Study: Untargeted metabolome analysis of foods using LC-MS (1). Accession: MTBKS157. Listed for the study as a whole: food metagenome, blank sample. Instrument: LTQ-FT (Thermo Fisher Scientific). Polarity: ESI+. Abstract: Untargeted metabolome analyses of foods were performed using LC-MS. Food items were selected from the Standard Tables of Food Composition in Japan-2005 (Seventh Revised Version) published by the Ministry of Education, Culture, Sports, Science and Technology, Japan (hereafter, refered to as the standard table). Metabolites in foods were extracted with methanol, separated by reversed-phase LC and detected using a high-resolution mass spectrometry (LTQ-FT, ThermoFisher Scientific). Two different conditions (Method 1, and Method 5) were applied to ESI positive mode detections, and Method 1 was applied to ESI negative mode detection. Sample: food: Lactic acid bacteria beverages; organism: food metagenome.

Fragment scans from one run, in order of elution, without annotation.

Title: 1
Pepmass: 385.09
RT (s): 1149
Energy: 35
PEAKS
- 373.774 = 0.06
- 367.082 = 1.00
- 348.975 = 0.25
- 325.139 = 0.40
- 306.974 = 0.06
- 294.931 = 0.51
- 276.841 = 0.21
- 265.099 = 0.08
- 258.910 = 0.05
- 181.971 = 0.06
$$$$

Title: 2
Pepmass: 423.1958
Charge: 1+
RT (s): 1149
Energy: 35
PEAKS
- 405.219 = 0.86
- 387.274 = 0.55
- 369.291 = 1.00
- 309.317 = 0.17
$$$$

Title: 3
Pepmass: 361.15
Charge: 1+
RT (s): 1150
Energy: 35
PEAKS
- 352.373 = 0.07
- 344.110 = 0.63
- 343.233 = 0.78
- 338.833 = 0.07
- 325.877 = 1.00
- 324.949 = 0.26
- 315.185 = 0.22
- 307.186 = 0.07
- 289.890 = 0.10
- 287.212 = 0.06
$$$$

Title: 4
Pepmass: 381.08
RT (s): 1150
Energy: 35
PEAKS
- 371.820 = 0.15
- 369.069 = 0.14
- 363.386 = 0.77
- 306.079 = 0.07
- 291.119 = 0.36
- 250.178 = 0.09
- 249.143 = 1.00
- 218.991 = 0.14
- 195.086 = 0.09
- 132.087 = 0.11
$$$$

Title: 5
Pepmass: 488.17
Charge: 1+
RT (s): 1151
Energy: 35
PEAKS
- 479.878 = 0.07
- 476.409 = 0.10
- 470.087 = 0.16
- 467.661 = 0.08
- 427.680 = 0.14
- 373.183 = 0.08
- 367.949 = 0.07
- 313.345 = 0.06
- 182.068 = 1.00
- 164.958 = 0.18
$$$$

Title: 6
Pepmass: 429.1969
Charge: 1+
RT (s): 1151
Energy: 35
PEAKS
- 420.097 = 0.05
- 411.319 = 0.22
- 403.097 = 0.06
- 383.425 = 0.03
- 342.288 = 0.05
- 329.775 = 0.02
- 282.198 = 0.14
- 245.097 = 1.00
- 185.192 = 0.11
- 156.968 = 0.10
$$$$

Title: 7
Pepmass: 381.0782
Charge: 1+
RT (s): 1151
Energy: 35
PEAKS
- 369.380 = 0.19
- 364.108 = 0.22
- 363.297 = 0.59
- 362.393 = 0.23
- 359.882 = 0.11
- 345.172 = 0.22
- 248.986 = 1.00
- 218.987 = 0.24
- 166.154 = 0.08
- 131.988 = 0.16
$$$$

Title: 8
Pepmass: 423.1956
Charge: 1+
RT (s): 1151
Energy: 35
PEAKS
- 405.269 = 0.94
- 387.276 = 0.76
- 382.912 = 0.03
- 369.228 = 1.00
- 309.324 = 0.28
$$$$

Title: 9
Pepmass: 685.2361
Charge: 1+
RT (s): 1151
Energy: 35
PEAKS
- 671.551 = 0.44
- 666.774 = 0.83
- 657.898 = 0.34
- 648.466 = 0.35
- 635.003 = 1.00
- 621.239 = 0.48
- 469.079 = 0.38
- 467.474 = 0.35
- 393.959 = 0.42
- 352.219 = 0.40
$$$$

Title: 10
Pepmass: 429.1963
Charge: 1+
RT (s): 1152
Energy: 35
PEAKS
- 420.125 = 0.09
- 411.227 = 0.19
- 342.168 = 0.12
- 282.175 = 0.10
- 264.140 = 0.04
- 245.108 = 1.00
- 184.945 = 0.19
- 157.012 = 0.05
$$$$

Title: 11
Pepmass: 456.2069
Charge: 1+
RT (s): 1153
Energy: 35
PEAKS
- 438.248 = 1.00
- 276.145 = 0.03
$$$$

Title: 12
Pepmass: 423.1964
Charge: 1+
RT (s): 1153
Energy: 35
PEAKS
- 414.208 = 0.08
- 410.964 = 0.03
- 408.479 = 0.04
- 405.303 = 0.73
- 387.248 = 0.92
- 369.242 = 1.00
- 309.233 = 0.30
$$$$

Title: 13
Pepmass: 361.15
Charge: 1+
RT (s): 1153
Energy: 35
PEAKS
- 343.924 = 1.00
- 342.989 = 0.96
- 339.724 = 0.09
- 326.142 = 0.84
- 324.922 = 0.26
- 315.050 = 0.15
- 307.846 = 0.14
- 294.763 = 0.14
- 290.226 = 0.13
- 271.171 = 0.21
$$$$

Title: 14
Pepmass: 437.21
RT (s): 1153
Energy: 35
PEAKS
- 428.348 = 1.00
- 419.925 = 0.04
- 419.211 = 0.16
- 356.361 = 0.16
- 347.365 = 0.16
- 338.280 = 0.04
- 329.291 = 0.17
- 314.224 = 0.11
- 235.145 = 0.03
$$$$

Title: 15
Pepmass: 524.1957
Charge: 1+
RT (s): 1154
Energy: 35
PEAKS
- 512.480 = 0.18
- 506.566 = 0.11
- 505.869 = 0.05
- 476.134 = 0.06
- 470.163 = 0.07
- 353.008 = 0.14
- 352.384 = 0.11
- 325.113 = 0.06
- 182.053 = 1.00
- 164.937 = 0.07
$$$$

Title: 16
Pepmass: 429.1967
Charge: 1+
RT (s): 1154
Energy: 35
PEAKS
- 420.456 = 0.04
- 417.383 = 0.03
- 411.312 = 0.20
- 342.216 = 0.15
- 282.147 = 0.11
- 264.224 = 0.04
- 245.107 = 1.00
- 184.891 = 0.22
- 157.065 = 0.06
$$$$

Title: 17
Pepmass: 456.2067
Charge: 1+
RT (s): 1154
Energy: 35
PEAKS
- 438.270 = 1.00
- 420.136 = 0.02
- 276.211 = 0.05
$$$$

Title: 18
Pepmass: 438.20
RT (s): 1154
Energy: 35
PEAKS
- 429.948 = 0.04
- 429.237 = 0.14
- 428.495 = 1.00
- 420.265 = 0.07
- 419.513 = 0.11
- 348.346 = 0.03
- 329.391 = 0.07
- 306.972 = 0.03
- 132.080 = 0.05
$$$$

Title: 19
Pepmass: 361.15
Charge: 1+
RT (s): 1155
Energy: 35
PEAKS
- 354.874 = 0.36
- 349.194 = 0.26
- 343.994 = 1.00
- 343.250 = 0.78
- 339.074 = 0.15
- 325.905 = 0.89
- 325.239 = 0.61
- 307.870 = 0.19
- 301.152 = 0.24
- 290.103 = 0.15
$$$$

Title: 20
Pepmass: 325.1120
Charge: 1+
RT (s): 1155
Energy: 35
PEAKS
- 307.020 = 0.21
- 288.889 = 1.00
- 270.981 = 0.21
- 269.164 = 0.30
- 268.170 = 0.18
- 258.906 = 0.13
- 240.798 = 0.11
- 229.071 = 0.12
- 162.994 = 0.14
- 144.956 = 0.08
$$$$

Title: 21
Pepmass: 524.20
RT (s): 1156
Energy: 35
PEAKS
- 506.759 = 0.05
- 506.124 = 0.13
- 484.044 = 0.06
- 470.506 = 0.08
- 463.810 = 0.06
- 361.711 = 0.06
- 353.157 = 0.07
- 324.889 = 0.09
- 182.047 = 1.00
- 165.044 = 0.14
$$$$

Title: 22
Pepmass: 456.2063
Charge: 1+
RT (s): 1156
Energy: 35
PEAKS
- 438.304 = 1.00
- 420.318 = 0.02
- 276.213 = 0.07
- 248.194 = 0.02
$$$$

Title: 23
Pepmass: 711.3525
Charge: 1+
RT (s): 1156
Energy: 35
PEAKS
- 693.523 = 1.00
- 692.900 = 0.12
- 675.456 = 0.21
- 657.550 = 0.36
- 627.343 = 0.16
- 597.614 = 0.02
- 549.415 = 0.05
- 507.336 = 0.03
- 471.230 = 0.08
- 411.305 = 0.09
$$$$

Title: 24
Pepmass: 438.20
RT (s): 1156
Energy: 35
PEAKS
- 429.454 = 0.89
- 420.371 = 0.23
- 419.451 = 1.00
- 392.065 = 0.19
- 347.871 = 0.97
- 347.126 = 0.58
- 288.771 = 0.18
- 276.179 = 0.22
- 235.082 = 0.14
- 132.042 = 0.48
$$$$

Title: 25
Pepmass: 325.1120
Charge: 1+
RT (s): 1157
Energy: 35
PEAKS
- 307.043 = 0.11
- 288.881 = 0.38
- 270.960 = 0.11
- 269.285 = 0.19
- 268.166 = 1.00
- 258.896 = 0.05
- 252.938 = 0.05
- 212.121 = 0.03
- 162.927 = 0.06
- 144.911 = 0.04
$$$$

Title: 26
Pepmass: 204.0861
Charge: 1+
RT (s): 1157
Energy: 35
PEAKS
- 187.058 = 0.09
- 186.034 = 0.49
- 167.925 = 1.00
- 156.018 = 0.21
- 145.009 = 0.11
- 143.922 = 0.52
- 137.957 = 0.19
- 125.909 = 0.33
- 113.925 = 0.54
- 95.929 = 0.13
$$$$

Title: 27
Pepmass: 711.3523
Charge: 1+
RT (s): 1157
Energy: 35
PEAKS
- 693.388 = 1.00
- 675.369 = 0.27
- 657.446 = 0.56
- 639.483 = 0.08
- 627.336 = 0.22
- 549.367 = 0.07
- 489.181 = 0.03
- 471.409 = 0.06
- 453.213 = 0.03
- 441.082 = 0.02
$$$$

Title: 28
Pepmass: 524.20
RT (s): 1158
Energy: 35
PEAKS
- 515.721 = 0.28
- 506.549 = 0.16
- 487.755 = 0.14
- 470.118 = 0.06
- 461.376 = 0.13
- 362.104 = 0.08
- 325.174 = 0.11
- 232.027 = 0.19
- 181.963 = 1.00
- 165.105 = 0.26
$$$$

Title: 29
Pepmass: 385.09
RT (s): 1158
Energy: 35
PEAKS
- 366.994 = 1.00
- 349.184 = 0.28
- 330.906 = 0.03
- 325.022 = 0.63
- 306.870 = 0.07
- 294.925 = 0.52
- 292.364 = 0.10
- 276.949 = 0.18
- 265.073 = 0.09
- 258.992 = 0.15
$$$$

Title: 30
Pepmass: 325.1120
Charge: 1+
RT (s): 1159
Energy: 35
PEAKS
- 306.964 = 0.24
- 288.881 = 1.00
- 271.084 = 0.18
- 269.189 = 0.25
- 268.162 = 0.84
- 258.926 = 0.11
- 258.232 = 0.05
- 253.004 = 0.06
- 162.881 = 0.13
- 144.850 = 0.08
$$$$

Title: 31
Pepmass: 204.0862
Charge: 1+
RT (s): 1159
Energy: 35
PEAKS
- 186.014 = 0.66
- 167.945 = 1.00
- 155.981 = 0.26
- 144.971 = 0.18
- 143.937 = 0.60
- 137.965 = 0.25
- 126.995 = 0.09
- 126.049 = 0.44
- 113.899 = 0.71
- 95.994 = 0.17
$$$$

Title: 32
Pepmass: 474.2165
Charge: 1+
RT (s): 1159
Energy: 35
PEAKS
- 456.235 = 0.26
- 455.435 = 0.25
- 437.662 = 0.14
- 342.843 = 0.43
- 325.008 = 1.00
- 324.173 = 0.17
- 311.971 = 0.28
- 293.824 = 0.32
- 288.818 = 0.16
- 162.920 = 0.22
$$$$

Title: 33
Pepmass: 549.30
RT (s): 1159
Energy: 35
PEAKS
- 539.448 = 0.34
- 537.578 = 1.00
- 535.432 = 0.20
- 531.856 = 0.38
- 530.352 = 0.22
- 495.165 = 0.21
- 471.475 = 0.18
- 460.396 = 0.18
- 363.235 = 0.88
- 315.222 = 0.62
$$$$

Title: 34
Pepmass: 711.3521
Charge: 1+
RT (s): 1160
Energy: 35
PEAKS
- 693.444 = 1.00
- 675.407 = 0.58
- 674.732 = 0.03
- 657.394 = 0.82
- 639.658 = 0.03
- 627.515 = 0.15
- 615.480 = 0.04
- 507.200 = 0.12
- 471.256 = 0.16
- 399.340 = 0.04
$$$$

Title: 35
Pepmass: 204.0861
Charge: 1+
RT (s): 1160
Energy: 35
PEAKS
- 187.039 = 0.09
- 186.012 = 0.53
- 167.900 = 1.00
- 155.933 = 0.19
- 145.014 = 0.16
- 143.956 = 0.52
- 137.918 = 0.26
- 125.945 = 0.42
- 113.957 = 0.54
- 95.953 = 0.13
$$$$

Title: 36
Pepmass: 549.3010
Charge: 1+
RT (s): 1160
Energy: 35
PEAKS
- 539.591 = 0.41
- 537.425 = 1.00
- 535.537 = 0.23
- 531.496 = 0.58
- 530.282 = 0.31
- 477.465 = 0.23
- 460.484 = 0.23
- 363.269 = 0.97
- 315.243 = 0.34
- 187.164 = 0.13
$$$$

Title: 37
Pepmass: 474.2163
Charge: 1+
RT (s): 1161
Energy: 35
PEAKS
- 468.225 = 0.49
- 464.763 = 0.16
- 456.147 = 0.34
- 441.382 = 0.26
- 429.872 = 0.32
- 343.028 = 0.60
- 324.809 = 1.00
- 311.940 = 0.43
- 294.152 = 0.16
- 162.856 = 0.25
$$$$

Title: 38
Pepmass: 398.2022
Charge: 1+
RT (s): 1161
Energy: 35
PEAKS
- 389.706 = 0.02
- 381.357 = 0.57
- 380.271 = 1.00
- 236.900 = 0.03
- 204.101 = 0.02
- 195.157 = 0.56
- 194.088 = 0.09
- 167.058 = 0.06
$$$$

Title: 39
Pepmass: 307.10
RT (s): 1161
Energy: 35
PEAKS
- 289.024 = 1.00
- 279.203 = 0.13
- 270.836 = 0.21
- 263.276 = 0.11
- 261.187 = 0.21
- 243.130 = 0.14
- 241.123 = 0.10
- 228.969 = 0.09
- 198.803 = 0.09
- 180.872 = 0.06
$$$$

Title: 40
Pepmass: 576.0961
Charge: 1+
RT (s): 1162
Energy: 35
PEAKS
- 558.529 = 0.07
- 557.805 = 0.69
- 540.203 = 0.08
- 498.148 = 0.10
- 492.028 = 0.15
- 486.031 = 1.00
- 456.074 = 0.18
- 414.231 = 0.26
- 396.087 = 0.69
- 294.148 = 0.18
$$$$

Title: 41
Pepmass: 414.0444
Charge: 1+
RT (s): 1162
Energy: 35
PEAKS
- 404.747 = 0.02
- 396.156 = 0.30
- 395.359 = 0.31
- 384.110 = 0.02
- 377.930 = 0.07
- 365.988 = 0.04
- 354.079 = 0.13
- 324.075 = 1.00
- 306.079 = 0.02
- 294.075 = 0.24
$$$$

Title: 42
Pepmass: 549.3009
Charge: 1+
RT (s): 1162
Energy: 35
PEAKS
- 540.169 = 0.66
- 537.434 = 0.52
- 531.142 = 0.43
- 519.493 = 0.12
- 514.321 = 0.15
- 500.086 = 0.18
- 467.552 = 0.09
- 460.565 = 0.16
- 363.213 = 1.00
- 315.334 = 0.27
$$$$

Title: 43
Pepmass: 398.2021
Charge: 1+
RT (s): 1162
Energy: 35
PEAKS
- 387.083 = 0.03
- 381.303 = 0.59
- 380.294 = 1.00
- 362.247 = 0.02
- 306.283 = 0.04
- 195.090 = 0.60
- 194.121 = 0.07
- 167.153 = 0.02
$$$$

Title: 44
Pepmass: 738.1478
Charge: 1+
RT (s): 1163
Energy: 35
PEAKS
- 720.548 = 0.15
- 710.831 = 0.17
- 678.140 = 0.16
- 576.342 = 0.08
- 566.454 = 0.48
- 517.241 = 0.18
- 456.180 = 1.00
- 414.019 = 0.17
- 396.086 = 0.96
- 290.134 = 0.10
$$$$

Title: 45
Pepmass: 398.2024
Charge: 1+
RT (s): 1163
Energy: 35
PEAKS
- 381.260 = 0.80
- 380.238 = 1.00
- 362.273 = 0.03
- 306.318 = 0.02
- 212.132 = 0.02
- 195.075 = 0.73
- 194.249 = 0.09
- 167.134 = 0.04
$$$$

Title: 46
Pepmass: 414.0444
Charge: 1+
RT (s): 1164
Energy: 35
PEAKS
- 403.967 = 0.05
- 398.984 = 0.03
- 396.014 = 0.35
- 395.277 = 0.14
- 384.318 = 0.03
- 377.902 = 0.08
- 365.990 = 0.02
- 359.860 = 0.03
- 324.057 = 1.00
- 294.086 = 0.19
$$$$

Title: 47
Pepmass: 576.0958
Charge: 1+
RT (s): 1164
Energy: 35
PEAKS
- 558.568 = 0.09
- 557.779 = 0.86
- 516.112 = 0.20
- 486.145 = 1.00
- 468.112 = 0.15
- 456.113 = 0.54
- 414.125 = 0.44
- 413.496 = 0.16
- 396.007 = 0.91
- 323.921 = 0.14
$$$$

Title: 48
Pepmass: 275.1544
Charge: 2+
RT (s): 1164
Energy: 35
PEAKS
- 386.275 = 0.91
- 316.309 = 0.11
- 315.238 = 1.00
- 266.571 = 0.31
- 235.088 = 0.53
- 234.010 = 0.10
- 218.001 = 0.14
- 207.050 = 0.21
- 147.011 = 0.09
- 135.991 = 0.39
$$$$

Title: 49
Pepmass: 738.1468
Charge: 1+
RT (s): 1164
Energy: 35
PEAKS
- 720.520 = 0.21
- 694.407 = 0.47
- 688.042 = 0.19
- 683.419 = 0.20
- 576.128 = 1.00
- 557.742 = 0.21
- 456.185 = 0.65
- 414.038 = 0.18
- 395.983 = 0.77
- 355.090 = 0.34
$$$$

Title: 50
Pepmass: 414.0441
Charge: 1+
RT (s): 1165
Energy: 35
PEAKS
- 396.072 = 0.18
- 395.385 = 0.20
- 384.018 = 0.02
- 377.998 = 0.03
- 366.182 = 0.04
- 354.073 = 0.11
- 324.021 = 1.00
- 306.038 = 0.04
- 293.963 = 0.26
$$$$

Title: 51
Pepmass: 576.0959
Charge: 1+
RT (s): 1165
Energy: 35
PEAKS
- 558.085 = 1.00
- 557.314 = 0.51
- 505.801 = 0.28
- 503.240 = 0.16
- 486.114 = 0.51
- 456.337 = 0.62
- 413.963 = 0.73
- 396.190 = 0.87
- 394.217 = 0.35
- 274.261 = 0.27
$$$$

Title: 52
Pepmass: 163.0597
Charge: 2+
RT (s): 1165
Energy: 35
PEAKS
- 144.916 = 1.00
- 134.904 = 0.30
- 126.971 = 0.09
- 116.863 = 0.82
- 114.907 = 0.04
- 106.969 = 0.03
- 102.740 = 0.08
- 98.892 = 0.02
- 96.922 = 0.06
$$$$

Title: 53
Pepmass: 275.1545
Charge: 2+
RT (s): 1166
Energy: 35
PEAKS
- 387.374 = 0.14
- 386.274 = 1.00
- 315.293 = 0.95
- 266.543 = 0.54
- 257.292 = 0.10
- 252.382 = 0.10
- 234.977 = 0.61
- 217.963 = 0.13
- 207.028 = 0.23
- 136.064 = 0.39
$$$$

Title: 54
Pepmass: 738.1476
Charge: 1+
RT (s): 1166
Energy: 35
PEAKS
- 711.458 = 0.36
- 619.206 = 0.39
- 575.887 = 0.56
- 569.465 = 1.00
- 539.952 = 0.36
- 527.433 = 0.24
- 489.081 = 0.25
- 455.947 = 0.82
- 414.056 = 0.25
- 395.996 = 0.29
$$$$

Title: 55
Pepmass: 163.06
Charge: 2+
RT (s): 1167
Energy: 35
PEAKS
- 144.928 = 1.00
- 142.523 = 0.02
- 134.882 = 0.31
- 126.825 = 0.07
- 116.877 = 0.89
- 114.922 = 0.07
- 102.840 = 0.06
- 96.947 = 0.05
- 84.950 = 0.03
$$$$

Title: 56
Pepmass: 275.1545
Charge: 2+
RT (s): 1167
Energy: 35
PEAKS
- 386.290 = 0.99
- 315.321 = 1.00
- 266.666 = 0.72
- 257.032 = 0.21
- 252.382 = 0.13
- 235.033 = 0.53
- 233.946 = 0.19
- 217.964 = 0.17
- 207.073 = 0.25
- 136.033 = 0.39
$$$$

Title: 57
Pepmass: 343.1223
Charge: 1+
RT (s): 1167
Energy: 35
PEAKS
- 334.304 = 0.16
- 325.966 = 0.08
- 324.884 = 1.00
- 289.869 = 0.12
- 288.805 = 0.09
- 256.321 = 0.05
- 253.039 = 0.14
- 212.042 = 0.05
- 195.218 = 0.06
- 180.996 = 0.07
$$$$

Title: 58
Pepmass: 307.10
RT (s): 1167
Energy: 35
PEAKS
- 300.304 = 0.05
- 289.063 = 1.00
- 271.066 = 0.25
- 260.952 = 0.12
- 258.966 = 0.06
- 253.045 = 0.04
- 247.113 = 0.04
- 242.975 = 0.05
- 240.984 = 0.05
- 144.986 = 0.04
$$$$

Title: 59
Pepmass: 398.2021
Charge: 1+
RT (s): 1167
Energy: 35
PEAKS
- 382.400 = 0.61
- 381.298 = 1.00
- 281.087 = 0.02
- 196.081 = 0.35
- 195.048 = 0.31
- 166.880 = 0.04
$$$$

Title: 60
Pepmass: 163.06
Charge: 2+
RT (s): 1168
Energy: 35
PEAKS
- 144.847 = 1.00
- 134.772 = 0.33
- 126.875 = 0.15
- 116.896 = 0.93
- 114.936 = 0.09
- 107.023 = 0.03
- 102.723 = 0.06
- 96.911 = 0.08
- 84.862 = 0.05
$$$$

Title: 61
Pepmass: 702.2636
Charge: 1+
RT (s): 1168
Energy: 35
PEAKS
- 690.935 = 0.60
- 684.533 = 0.56
- 678.334 = 1.00
- 586.538 = 0.33
- 359.994 = 0.40
$$$$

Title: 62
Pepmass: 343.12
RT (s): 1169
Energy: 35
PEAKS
- 326.224 = 0.07
- 324.863 = 1.00
- 320.842 = 0.09
- 306.979 = 0.07
- 288.807 = 0.09
- 270.312 = 0.17
- 265.282 = 0.11
- 245.040 = 0.08
- 180.982 = 0.12
- 162.799 = 0.13
$$$$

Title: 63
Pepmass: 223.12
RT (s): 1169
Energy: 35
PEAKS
- 207.047 = 0.08
- 204.908 = 1.00
- 195.093 = 0.09
- 186.950 = 0.24
- 176.928 = 0.52
- 175.223 = 0.04
- 168.940 = 0.05
- 162.834 = 0.14
- 158.960 = 0.09
- 148.987 = 0.04
$$$$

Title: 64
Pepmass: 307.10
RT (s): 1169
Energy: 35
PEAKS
- 294.997 = 0.04
- 289.008 = 1.00
- 279.130 = 0.04
- 271.132 = 0.17
- 261.142 = 0.12
- 253.178 = 0.05
- 247.238 = 0.04
- 243.019 = 0.06
- 199.002 = 0.05
- 144.971 = 0.04
$$$$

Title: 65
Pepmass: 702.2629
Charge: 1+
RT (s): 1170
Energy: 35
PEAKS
- 685.052 = 0.49
- 683.338 = 0.93
- 674.237 = 0.48
- 665.491 = 0.42
- 658.868 = 0.56
- 636.881 = 0.81
- 611.984 = 0.47
- 578.636 = 1.00
- 515.853 = 0.34
- 514.725 = 0.40
$$$$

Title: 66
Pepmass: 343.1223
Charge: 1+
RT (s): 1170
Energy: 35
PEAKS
- 336.858 = 0.17
- 325.074 = 1.00
- 321.366 = 0.06
- 315.240 = 0.06
- 307.252 = 0.14
- 301.051 = 0.09
- 289.941 = 0.05
- 282.994 = 0.10
- 181.001 = 0.07
- 162.858 = 0.13
$$$$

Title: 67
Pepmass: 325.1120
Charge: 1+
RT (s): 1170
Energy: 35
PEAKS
- 308.216 = 0.33
- 291.052 = 0.21
- 289.998 = 1.00
- 272.149 = 0.25
- 270.190 = 0.22
- 269.032 = 0.26
- 259.949 = 0.37
- 254.019 = 0.28
- 236.135 = 0.17
- 195.914 = 0.11
$$$$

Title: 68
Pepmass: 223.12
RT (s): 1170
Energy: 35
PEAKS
- 204.975 = 1.00
- 204.253 = 0.18
- 194.943 = 0.20
- 186.976 = 0.29
- 180.983 = 0.04
- 176.990 = 0.67
- 168.982 = 0.10
- 162.897 = 0.37
- 159.062 = 0.09
- 96.925 = 0.05
$$$$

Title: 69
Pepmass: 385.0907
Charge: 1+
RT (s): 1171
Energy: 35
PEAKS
- 367.066 = 1.00
- 349.150 = 0.24
- 337.122 = 0.08
- 325.062 = 0.43
- 307.064 = 0.10
- 295.005 = 0.66
- 293.056 = 0.05
- 277.016 = 0.26
- 265.096 = 0.03
- 258.803 = 0.09
$$$$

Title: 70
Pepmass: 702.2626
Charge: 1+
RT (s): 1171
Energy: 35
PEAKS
- 684.417 = 0.12
- 648.350 = 1.00
- 540.219 = 0.38
- 503.828 = 0.10
- 437.097 = 0.21
$$$$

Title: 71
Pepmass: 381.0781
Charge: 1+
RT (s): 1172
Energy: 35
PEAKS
- 371.792 = 0.22
- 363.227 = 1.00
- 362.416 = 0.52
- 345.084 = 0.18
- 344.298 = 0.12
- 290.686 = 0.35
- 290.034 = 0.46
- 254.195 = 0.18
- 219.040 = 0.26
- 200.933 = 0.33
$$$$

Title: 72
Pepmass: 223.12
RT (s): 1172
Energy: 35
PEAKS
- 205.027 = 1.00
- 195.033 = 0.05
- 193.137 = 0.05
- 186.861 = 0.31
- 181.068 = 0.04
- 176.987 = 0.69
- 169.023 = 0.11
- 162.908 = 0.21
- 158.812 = 0.07
- 96.949 = 0.04
$$$$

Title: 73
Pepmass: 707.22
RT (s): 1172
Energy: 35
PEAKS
- 490.439 = 0.26
- 381.776 = 0.67
- 365.460 = 1.00
$$$$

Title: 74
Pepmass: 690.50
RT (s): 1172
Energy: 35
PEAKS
- 591.601 = 1.00
- 541.683 = 0.56
- 520.125 = 0.95
- 505.357 = 0.73
- 348.306 = 0.78
- 316.335 = 0.81
- 283.017 = 0.24
- 261.861 = 0.14
$$$$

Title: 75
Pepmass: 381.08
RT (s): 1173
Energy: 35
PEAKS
- 362.849 = 1.00
- 345.306 = 0.14
- 344.312 = 0.12
- 333.693 = 0.10
- 305.989 = 0.09
- 291.134 = 0.23
- 289.887 = 0.13
- 264.814 = 0.12
- 219.049 = 0.16
- 201.005 = 0.12
$$$$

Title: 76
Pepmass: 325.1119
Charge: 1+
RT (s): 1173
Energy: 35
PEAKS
- 313.280 = 0.16
- 308.193 = 0.34
- 290.101 = 0.79
- 282.107 = 0.08
- 280.025 = 0.07
- 272.054 = 0.13
- 270.160 = 0.27
- 269.096 = 1.00
- 259.224 = 0.08
- 254.222 = 0.10
$$$$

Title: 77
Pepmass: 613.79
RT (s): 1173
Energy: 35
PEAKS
- 595.237 = 0.41
- 531.502 = 1.00
- 485.220 = 0.57
- 434.086 = 0.31
- 433.322 = 0.35
- 325.238 = 0.76
- 306.061 = 0.18
$$$$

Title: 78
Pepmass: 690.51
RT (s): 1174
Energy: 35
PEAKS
- 558.276 = 1.00
- 401.388 = 0.57
- 383.059 = 0.29
$$$$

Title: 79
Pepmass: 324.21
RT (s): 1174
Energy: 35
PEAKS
- 306.068 = 0.04
- 268.251 = 1.00
- 212.202 = 0.03
$$$$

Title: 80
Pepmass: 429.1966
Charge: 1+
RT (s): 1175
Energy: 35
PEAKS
- 411.298 = 0.21
- 342.202 = 0.18
- 282.104 = 0.13
- 264.104 = 0.02
- 245.158 = 1.00
- 185.044 = 0.20
- 157.030 = 0.06
$$$$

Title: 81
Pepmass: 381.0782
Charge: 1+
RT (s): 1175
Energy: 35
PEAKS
- 364.169 = 0.09
- 363.221 = 1.00
- 362.215 = 0.22
- 345.283 = 0.24
- 335.265 = 0.12
- 290.814 = 0.60
- 290.085 = 0.21
- 254.212 = 0.08
- 249.019 = 0.08
- 219.069 = 0.17
$$$$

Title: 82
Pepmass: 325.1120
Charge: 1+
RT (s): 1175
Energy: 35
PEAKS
- 308.155 = 0.29
- 289.895 = 0.48
- 272.142 = 0.14
- 270.168 = 0.12
- 269.148 = 1.00
- 268.119 = 0.30
- 259.920 = 0.11
- 235.218 = 0.07
- 232.956 = 0.08
- 163.905 = 0.07
$$$$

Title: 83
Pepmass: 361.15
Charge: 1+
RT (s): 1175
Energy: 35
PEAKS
- 344.150 = 0.25
- 343.264 = 1.00
- 325.829 = 0.50
- 324.823 = 0.07
- 289.963 = 0.09
- 288.862 = 0.06
- 242.126 = 0.23
- 191.070 = 0.07
- 180.941 = 0.04
- 130.027 = 0.04
$$$$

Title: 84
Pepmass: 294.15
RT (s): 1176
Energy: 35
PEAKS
- 276.130 = 1.00
$$$$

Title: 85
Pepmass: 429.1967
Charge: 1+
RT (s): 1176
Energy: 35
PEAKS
- 411.340 = 0.27
- 342.219 = 0.18
- 339.341 = 0.08
- 282.191 = 0.08
- 264.137 = 0.02
- 245.104 = 1.00
- 227.060 = 0.04
- 185.033 = 0.24
- 156.950 = 0.06
$$$$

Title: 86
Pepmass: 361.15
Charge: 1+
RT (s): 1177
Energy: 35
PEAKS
- 352.656 = 0.03
- 349.001 = 0.11
- 344.034 = 0.16
- 343.207 = 1.00
- 325.879 = 0.28
- 325.228 = 0.23
- 314.910 = 0.04
- 308.037 = 0.05
- 242.097 = 0.14
- 191.004 = 0.12
$$$$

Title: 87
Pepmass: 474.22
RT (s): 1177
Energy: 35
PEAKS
- 465.109 = 0.18
- 456.247 = 0.42
- 428.293 = 0.12
- 420.187 = 0.71
- 415.262 = 0.10
- 324.681 = 1.00
- 311.950 = 0.21
- 293.954 = 0.59
- 162.996 = 0.33
$$$$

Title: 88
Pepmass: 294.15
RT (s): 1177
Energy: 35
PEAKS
- 276.128 = 1.00
$$$$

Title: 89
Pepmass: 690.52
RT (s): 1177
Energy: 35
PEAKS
- 672.263 = 1.00
- 629.271 = 0.69
- 602.267 = 0.20
- 581.896 = 0.86
- 508.554 = 0.17
- 448.218 = 0.15
- 446.467 = 0.73
- 375.317 = 0.67
- 370.237 = 0.37
$$$$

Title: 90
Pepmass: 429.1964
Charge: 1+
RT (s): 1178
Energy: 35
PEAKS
- 419.146 = 0.03
- 411.132 = 0.21
- 342.260 = 0.11
- 282.196 = 0.11
- 264.192 = 0.03
- 245.090 = 1.00
- 185.021 = 0.18
- 157.066 = 0.05
$$$$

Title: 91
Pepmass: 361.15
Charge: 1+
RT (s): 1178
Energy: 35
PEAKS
- 343.945 = 0.58
- 343.194 = 1.00
- 325.772 = 0.81
- 308.034 = 0.12
- 301.079 = 0.07
- 271.135 = 0.06
- 259.935 = 0.07
- 242.040 = 0.12
- 235.050 = 0.06
- 173.209 = 0.07
$$$$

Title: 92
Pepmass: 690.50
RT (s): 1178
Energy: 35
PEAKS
- 676.501 = 1.00
- 673.340 = 0.51
- 655.483 = 0.22
- 570.318 = 0.57
- 558.937 = 0.21
- 528.126 = 0.47
- 526.141 = 0.25
- 475.567 = 0.24
- 410.077 = 0.22
- 250.311 = 0.52
$$$$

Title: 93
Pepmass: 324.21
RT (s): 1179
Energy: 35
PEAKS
- 306.048 = 0.04
- 289.021 = 0.06
- 288.079 = 0.07
- 280.000 = 0.04
- 268.163 = 1.00
- 233.948 = 0.02
- 212.055 = 0.04
$$$$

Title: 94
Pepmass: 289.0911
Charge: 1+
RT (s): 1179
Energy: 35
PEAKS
- 279.956 = 0.56
- 270.990 = 1.00
- 252.976 = 0.15
- 243.148 = 0.07
- 228.993 = 0.07
- 211.097 = 0.06
- 208.005 = 0.15
- 198.924 = 0.13
- 144.951 = 0.08
- 126.901 = 0.11
$$$$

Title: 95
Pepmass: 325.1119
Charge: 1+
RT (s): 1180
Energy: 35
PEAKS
- 307.077 = 0.15
- 288.867 = 0.53
- 270.924 = 0.12
- 269.169 = 0.18
- 268.178 = 1.00
- 259.144 = 0.04
- 253.019 = 0.04
- 211.927 = 0.04
- 162.905 = 0.08
- 144.911 = 0.06
$$$$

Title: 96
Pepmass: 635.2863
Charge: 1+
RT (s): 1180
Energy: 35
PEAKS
- 617.386 = 0.44
- 599.366 = 0.12
- 488.203 = 0.11
- 470.308 = 0.16
- 452.261 = 0.05
- 447.256 = 1.00
- 429.154 = 0.07
- 411.375 = 0.02
- 387.158 = 0.02
$$$$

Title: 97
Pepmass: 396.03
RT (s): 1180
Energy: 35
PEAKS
- 378.036 = 0.97
- 366.159 = 0.15
- 359.941 = 0.08
- 336.106 = 0.17
- 321.394 = 0.07
- 306.089 = 1.00
- 304.098 = 0.09
- 276.067 = 0.54
- 264.189 = 0.12
- 233.967 = 0.11
$$$$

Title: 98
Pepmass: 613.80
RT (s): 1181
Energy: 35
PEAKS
- 604.028 = 0.36
- 595.436 = 0.38
- 566.819 = 0.26
- 559.290 = 1.00
- 523.677 = 0.43
- 517.047 = 0.35
- 497.747 = 0.83
- 442.107 = 0.50
- 432.904 = 0.78
- 270.005 = 0.28
$$$$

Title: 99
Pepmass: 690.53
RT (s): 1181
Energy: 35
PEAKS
- 673.120 = 0.43
- 671.774 = 0.76
- 663.638 = 1.00
- 600.009 = 0.69
- 580.851 = 0.73
- 528.104 = 0.42
- 508.001 = 0.69
- 501.113 = 0.46
- 441.132 = 0.74
- 366.194 = 0.60
$$$$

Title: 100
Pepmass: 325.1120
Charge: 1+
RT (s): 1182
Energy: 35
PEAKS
- 306.922 = 0.12
- 288.928 = 0.28
- 288.320 = 0.05
- 271.077 = 0.08
- 269.301 = 0.20
- 268.175 = 1.00
- 258.734 = 0.06
- 240.728 = 0.03
- 162.910 = 0.04
- 144.914 = 0.03
$$$$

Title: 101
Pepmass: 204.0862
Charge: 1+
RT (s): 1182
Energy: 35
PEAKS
- 187.079 = 0.09
- 186.001 = 0.50
- 168.043 = 1.00
- 155.880 = 0.27
- 144.998 = 0.11
- 143.952 = 0.50
- 138.004 = 0.24
- 125.956 = 0.41
- 113.911 = 0.54
- 95.868 = 0.13
$$$$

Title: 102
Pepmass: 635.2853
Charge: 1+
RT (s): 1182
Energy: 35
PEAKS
- 617.303 = 0.42
- 599.325 = 0.11
- 488.256 = 0.12
- 470.221 = 0.14
- 452.293 = 0.05
- 447.342 = 1.00
- 429.345 = 0.06
$$$$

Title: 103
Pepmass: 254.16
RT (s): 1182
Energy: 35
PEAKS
- 237.152 = 0.41
- 235.983 = 0.03
- 220.097 = 0.08
- 212.244 = 0.06
- 195.150 = 0.58
- 194.087 = 1.00
$$$$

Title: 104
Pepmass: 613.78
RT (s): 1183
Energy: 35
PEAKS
- 505.039 = 1.00
- 486.319 = 0.47
- 451.730 = 0.30
- 367.254 = 0.60
$$$$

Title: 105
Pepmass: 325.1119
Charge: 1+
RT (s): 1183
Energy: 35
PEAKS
- 306.957 = 0.33
- 288.892 = 1.00
- 270.986 = 0.18
- 269.166 = 0.25
- 268.138 = 0.83
- 252.850 = 0.06
- 240.920 = 0.07
- 162.896 = 0.14
- 144.941 = 0.08
- 126.967 = 0.07
$$$$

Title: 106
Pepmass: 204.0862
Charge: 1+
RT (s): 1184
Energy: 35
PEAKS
- 187.018 = 0.08
- 186.051 = 0.57
- 167.924 = 1.00
- 155.927 = 0.24
- 145.034 = 0.10
- 143.969 = 0.50
- 138.027 = 0.23
- 125.935 = 0.39
- 113.926 = 0.54
- 95.943 = 0.14
$$$$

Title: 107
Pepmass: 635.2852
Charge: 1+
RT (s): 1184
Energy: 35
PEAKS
- 617.338 = 0.29
- 599.250 = 0.08
- 488.333 = 0.07
- 470.292 = 0.09
- 452.221 = 0.06
- 447.230 = 1.00
- 429.225 = 0.08
- 411.214 = 0.03
- 387.003 = 0.04
$$$$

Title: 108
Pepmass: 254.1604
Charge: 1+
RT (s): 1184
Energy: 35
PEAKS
- 237.067 = 0.45
- 220.114 = 0.10
- 212.121 = 0.03
- 195.051 = 0.58
- 194.047 = 1.00
$$$$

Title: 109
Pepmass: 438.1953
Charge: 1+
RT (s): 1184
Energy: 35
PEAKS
- 420.112 = 0.37
- 391.954 = 0.17
- 347.980 = 0.05
- 324.866 = 0.04
- 306.997 = 1.00
- 288.714 = 0.11
- 163.053 = 0.08
- 144.921 = 0.22
- 131.974 = 0.43
- 127.077 = 0.07
$$$$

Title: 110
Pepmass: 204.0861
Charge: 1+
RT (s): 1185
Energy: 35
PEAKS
- 187.110 = 0.08
- 186.027 = 0.52
- 167.952 = 1.00
- 156.001 = 0.24
- 145.016 = 0.12
- 143.954 = 0.50
- 137.904 = 0.24
- 125.953 = 0.36
- 113.970 = 0.54
- 95.875 = 0.11
$$$$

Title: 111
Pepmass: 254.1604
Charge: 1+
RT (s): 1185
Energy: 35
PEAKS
- 237.113 = 0.46
- 220.223 = 0.08
- 212.060 = 0.07
- 195.056 = 0.53
- 194.096 = 1.00
$$$$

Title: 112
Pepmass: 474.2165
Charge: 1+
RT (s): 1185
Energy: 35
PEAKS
- 457.421 = 0.41
- 446.966 = 0.16
- 343.893 = 0.38
- 329.172 = 0.49
- 326.215 = 1.00
- 313.049 = 0.61
- 312.273 = 0.58
- 295.127 = 0.22
- 260.053 = 0.26
- 164.146 = 0.18
$$$$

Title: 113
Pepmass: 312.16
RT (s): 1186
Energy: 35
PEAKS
- 303.030 = 0.12
- 295.006 = 0.09
- 294.175 = 0.61
- 264.002 = 0.13
- 254.774 = 0.15
- 252.088 = 0.07
- 196.856 = 0.08
- 185.926 = 0.07
- 162.969 = 0.07
- 132.051 = 1.00
$$$$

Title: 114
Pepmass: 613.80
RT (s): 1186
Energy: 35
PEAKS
- 596.569 = 0.20
- 595.425 = 0.36
- 472.068 = 1.00
- 442.242 = 0.54
- 433.899 = 0.30
$$$$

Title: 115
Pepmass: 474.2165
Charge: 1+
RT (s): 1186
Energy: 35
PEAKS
- 457.249 = 0.27
- 343.884 = 0.52
- 342.778 = 0.35
- 325.686 = 0.74
- 324.802 = 1.00
- 313.029 = 0.33
- 312.005 = 0.40
- 294.722 = 0.22
- 293.955 = 0.51
- 162.987 = 0.31
$$$$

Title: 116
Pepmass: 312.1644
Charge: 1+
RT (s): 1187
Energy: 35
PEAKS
- 302.915 = 0.11
- 295.124 = 0.05
- 294.088 = 0.64
- 293.336 = 0.14
- 254.165 = 0.05
- 221.918 = 0.06
- 212.999 = 0.05
- 197.044 = 0.18
- 194.974 = 0.05
- 131.927 = 1.00
$$$$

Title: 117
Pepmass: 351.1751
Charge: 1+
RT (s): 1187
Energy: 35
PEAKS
- 341.737 = 0.08
- 333.092 = 0.23
- 315.261 = 0.09
- 260.982 = 0.03
- 220.027 = 1.00
- 132.001 = 0.03
$$$$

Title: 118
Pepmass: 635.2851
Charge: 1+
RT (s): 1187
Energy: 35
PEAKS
- 618.407 = 0.47
- 617.698 = 0.10
- 600.303 = 0.27
- 489.325 = 0.15
- 488.505 = 0.09
- 471.267 = 0.11
- 453.207 = 0.09
- 448.255 = 1.00
- 447.319 = 0.46
- 324.889 = 0.09
$$$$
